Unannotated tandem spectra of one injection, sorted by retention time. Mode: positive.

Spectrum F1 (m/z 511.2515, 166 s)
511.253 100
393.183 52
375.179 41
242.118 36
509.267 35
136.075 29
158.091 29
301.114 29
213.119 29
164.075 28

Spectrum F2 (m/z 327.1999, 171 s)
170.116 100
270.113 36
120.079 35
156.078 28
187.105 24
110.072 22
133.085 21
280.089 20
219.104 19
140.066 19

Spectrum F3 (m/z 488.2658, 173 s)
200.140 100
183.111 51
215.138 47
213.090 37
225.124 31
167.078 30
120.083 29
200.107 26
156.079 26
273.133 25

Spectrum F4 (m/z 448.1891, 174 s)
382.170 100
225.076 98
148.061 97
220.120 89
168.076 86
418.653 79
181.050 58
202.107 51
136.076 41
196.104 35

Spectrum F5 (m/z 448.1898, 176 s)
225.075 100
148.061 72
220.119 66
382.171 59
418.651 58
181.049 33
448.191 31
419.155 29
202.109 25
411.106 23

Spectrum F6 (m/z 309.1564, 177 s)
275.092 100
225.076 80
129.026 75
181.049 68
231.067 59
260.066 39
173.051 36
251.091 24
242.057 22
175.039 17

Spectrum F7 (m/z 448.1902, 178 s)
418.653 100
148.061 84
220.118 58
419.155 39
382.171 39
202.107 28
225.074 26
419.656 16
181.048 15
448.192 13

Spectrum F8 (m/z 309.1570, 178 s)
275.091 100
181.050 83
225.075 77
231.065 46
129.025 41
260.066 28
173.052 26
251.091 23
151.038 22
226.080 20

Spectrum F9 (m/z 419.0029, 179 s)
193.085 100
169.049 79
129.103 73
238.982 65
136.075 57
141.053 55
419.002 55
221.020 50
201.010 46
107.049 43

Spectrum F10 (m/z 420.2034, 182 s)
193.085 100
107.048 93
169.049 80
418.243 58
138.066 51
109.026 27
170.050 26
129.101 26
420.200 26
141.055 23

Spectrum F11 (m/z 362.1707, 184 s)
120.080 100
112.074 86
110.071 50
129.102 28
124.077 25
116.071 23
151.083 21
136.075 18
213.136 18
346.161 17

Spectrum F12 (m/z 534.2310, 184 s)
143.033 100
134.060 57
251.093 46
129.100 43
253.098 40
213.125 33
532.263 30
187.104 29
207.108 29
223.070 28

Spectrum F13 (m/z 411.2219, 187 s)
136.075 100
314.095 89
146.063 60
129.102 47
266.093 46
251.105 45
110.071 45
168.046 44
282.121 40
165.009 38

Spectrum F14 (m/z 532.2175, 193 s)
473.143 100
474.146 27
275.091 19
532.219 11
265.082 7
475.151 6
342.107 5
297.110 5
231.064 5
293.081 5

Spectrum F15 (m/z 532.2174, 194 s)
473.144 100
474.147 28
275.090 14
532.218 10
265.085 9
297.112 7
342.109 7
325.104 7
293.079 7
475.147 7

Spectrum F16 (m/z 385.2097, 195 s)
120.081 100
129.102 65
136.076 56
177.099 52
226.113 45
159.085 43
383.264 42
187.100 37
180.121 35
282.147 35

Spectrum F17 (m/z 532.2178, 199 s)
473.144 100
474.147 25
275.091 17
532.217 9
265.085 7
297.111 7
325.106 6
342.109 6
475.148 6
231.063 6

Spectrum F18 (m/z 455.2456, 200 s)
331.165 100
129.100 63
313.150 53
257.127 49
258.138 49
136.074 48
133.088 45
155.072 43
116.069 38
155.120 32

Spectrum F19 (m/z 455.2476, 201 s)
222.114 100
206.117 94
331.165 63
129.099 57
265.085 55
258.133 53
133.085 53
259.143 52
111.044 48
437.209 48

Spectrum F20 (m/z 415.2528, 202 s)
133.086 100
290.140 79
136.074 61
180.101 60
216.104 60
143.117 55
129.100 53
216.121 52
177.110 40
199.178 38

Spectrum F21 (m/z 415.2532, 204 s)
133.085 100
177.111 72
136.074 71
129.102 54
290.140 47
180.100 41
116.068 37
229.150 36
145.050 34
120.080 33

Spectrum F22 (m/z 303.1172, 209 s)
215.036 100
180.101 73
229.053 71
214.030 59
120.083 53
228.045 49
110.072 48
255.069 44
162.055 39
156.078 39

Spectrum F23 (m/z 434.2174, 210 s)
193.086 100
183.064 80
107.049 58
155.070 43
123.044 37
434.219 24
252.160 16
194.089 10
140.047 9
184.068 8

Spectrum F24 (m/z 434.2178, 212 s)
193.086 100
183.065 86
107.049 61
155.070 46
123.043 31
434.217 25
252.159 13
194.088 13
140.046 12
184.068 8

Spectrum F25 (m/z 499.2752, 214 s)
133.086 100
155.069 83
497.233 48
177.109 44
129.102 43
99.044 41
111.045 37
175.096 31
125.061 29
287.143 26

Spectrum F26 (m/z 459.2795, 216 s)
133.086 100
206.116 86
177.111 57
331.160 36
107.049 29
236.128 20
129.101 20
215.138 19
441.238 17
201.122 15

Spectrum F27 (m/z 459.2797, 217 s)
133.085 100
206.116 89
215.140 55
136.077 50
177.110 48
229.118 47
331.163 46
259.144 44
332.164 41
120.081 39

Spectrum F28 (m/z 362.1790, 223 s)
107.049 100
169.049 78
183.064 19
331.098 18
242.138 12
97.028 12
275.092 12
238.130 11
111.043 11
108.051 9

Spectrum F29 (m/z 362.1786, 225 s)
107.049 100
169.049 77
183.064 24
331.097 18
242.138 15
165.053 14
108.053 13
214.142 12
170.053 12
238.130 10

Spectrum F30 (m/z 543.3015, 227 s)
541.261 100
133.085 42
155.070 21
229.153 18
187.105 16
120.043 14
120.079 13
111.043 13
110.071 13
177.113 12

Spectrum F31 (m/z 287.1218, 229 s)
199.044 100
198.035 87
213.059 65
216.048 48
212.052 44
239.076 32
287.120 30
108.046 27
180.082 18
167.070 15

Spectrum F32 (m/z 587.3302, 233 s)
133.086 100
155.070 80
177.111 66
173.083 35
125.061 27
99.044 27
175.097 22
195.121 18
180.104 18
111.044 17

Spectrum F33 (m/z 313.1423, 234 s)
142.122 100
291.128 63
207.052 49
233.071 47
139.051 44
161.065 44
174.073 44
313.143 38
189.045 36
145.016 33

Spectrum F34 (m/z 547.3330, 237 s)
133.086 100
177.111 41
180.101 26
136.075 18
129.104 18
206.119 16
425.249 16
134.088 14
303.166 13
246.178 13

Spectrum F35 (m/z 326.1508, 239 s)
180.100 100
199.041 88
263.093 85
153.056 80
198.095 77
175.121 70
159.042 66
144.099 59
231.062 52
264.097 52

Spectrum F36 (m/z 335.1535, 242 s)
335.154 100
233.067 48
313.139 46
189.042 39
139.050 37
120.081 34
161.065 33
163.028 32
260.108 31
251.081 31

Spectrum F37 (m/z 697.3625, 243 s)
697.361 100
129.101 7
215.143 6
213.119 6
156.073 5
199.104 5
186.125 5
250.121 5
241.082 5
171.076 4

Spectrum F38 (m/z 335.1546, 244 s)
187.111 100
169.102 96
143.085 74
195.116 66
171.117 64
157.099 61
159.116 58
233.069 56
239.141 51
335.150 49

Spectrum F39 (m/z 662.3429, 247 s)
180.101 100
326.171 43
352.152 29
136.075 24
340.148 23
181.105 21
201.123 21
358.163 20
314.174 19
159.108 19

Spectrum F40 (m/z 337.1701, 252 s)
337.173 100
233.070 75
180.103 73
164.071 67
315.154 65
207.054 60
251.081 60
277.095 54
166.086 51
136.075 45

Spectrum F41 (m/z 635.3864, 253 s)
133.086 100
164.073 70
182.080 50
177.112 49
180.104 41
335.139 31
136.074 29
308.107 28
215.135 27
309.179 27

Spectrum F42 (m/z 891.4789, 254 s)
891.478 100
457.267 3
133.086 2
182.079 2
164.065 2
180.100 2
134.089 2
181.100 2
442.127 2
307.164 2

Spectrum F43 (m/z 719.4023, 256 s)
717.362 100
133.085 70
177.109 31
155.069 30
111.042 23
99.043 16
173.080 15
131.071 13
180.099 13
243.122 13

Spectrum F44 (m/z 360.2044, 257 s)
337.168 100
233.068 90
277.096 89
201.046 80
189.043 70
145.014 67
99.041 57
240.112 50
262.126 50
133.085 48

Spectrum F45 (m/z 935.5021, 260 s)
935.504 100
243.125 2
295.118 2
287.150 1
185.129 1
915.529 1
357.164 1
227.116 1
273.117 1
215.136 1

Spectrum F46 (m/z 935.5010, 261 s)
935.501 100
133.088 3
155.069 2
180.100 2
199.100 2
295.105 2
173.046 1
111.045 1
303.165 1
283.124 1

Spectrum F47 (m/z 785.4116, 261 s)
785.413 100
177.112 1
133.086 1

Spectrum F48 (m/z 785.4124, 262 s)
785.412 100
133.084 1
765.435 1
155.069 1

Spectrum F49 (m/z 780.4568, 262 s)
133.085 100
177.111 65
155.069 41
763.430 40
780.457 26
111.043 24
764.436 19
287.147 17
173.080 14
199.095 14

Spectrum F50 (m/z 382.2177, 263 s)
180.100 100
99.044 21
133.086 15
181.103 14
233.067 14
124.076 12
189.043 12
277.094 12
111.044 11
303.170 11

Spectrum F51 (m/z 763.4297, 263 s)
761.388 100
133.085 38
155.071 17
111.043 16
180.098 12
261.130 11
99.043 11
177.111 10
137.057 10
129.055 10

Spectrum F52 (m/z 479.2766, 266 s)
180.102 100
133.086 78
111.044 42
155.069 42
129.101 34
199.099 32
177.108 30
243.123 26
137.059 25
113.059 24

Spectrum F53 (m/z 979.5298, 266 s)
979.530 100
133.087 3
243.119 2
244.123 1
305.177 1
376.198 1
166.088 1
349.134 1
331.172 1
111.039 1

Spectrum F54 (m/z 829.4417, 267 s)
829.443 100
133.084 1
177.110 1
180.101 1
809.449 1
825.486 1
129.103 1
826.494 1
291.174 1
178.114 1

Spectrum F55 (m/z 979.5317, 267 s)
979.532 100
133.086 4
177.111 3
137.059 3
309.187 3
180.102 3
181.107 2
331.182 2
303.166 2
375.190 2

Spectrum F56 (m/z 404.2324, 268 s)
99.044 100
133.085 98
155.070 93
111.043 73
180.101 69
122.065 63
177.109 53
129.056 51
206.114 41
125.058 40

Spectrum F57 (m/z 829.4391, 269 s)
829.440 100
133.086 2
177.110 1
180.102 1
155.068 1
136.075 1
125.055 1
808.465 1
215.140 1

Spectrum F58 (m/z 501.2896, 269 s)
133.085 100
180.100 49
111.044 46
199.095 41
155.068 41
177.110 39
287.144 24
137.059 23
99.043 22
498.755 22

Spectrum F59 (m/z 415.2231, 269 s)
180.101 100
294.154 92
165.054 59
357.130 55
305.158 53
347.165 52
207.065 51
391.194 47
107.049 46
293.148 45

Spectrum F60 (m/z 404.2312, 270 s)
133.084 100
402.247 90
138.064 84
233.069 81
180.101 65
381.193 64
189.042 60
277.096 55
251.081 53
196.085 52

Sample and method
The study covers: Homo sapiens, Rattus norvegicus
Instrument: maXis
Preparation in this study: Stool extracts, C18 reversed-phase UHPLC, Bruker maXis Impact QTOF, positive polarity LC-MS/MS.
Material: stool
Method: C18 RP-UHPLC, positive mode, Bruker maXis Impact
Dataset: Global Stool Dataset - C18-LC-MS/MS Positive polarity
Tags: Stool
Accession: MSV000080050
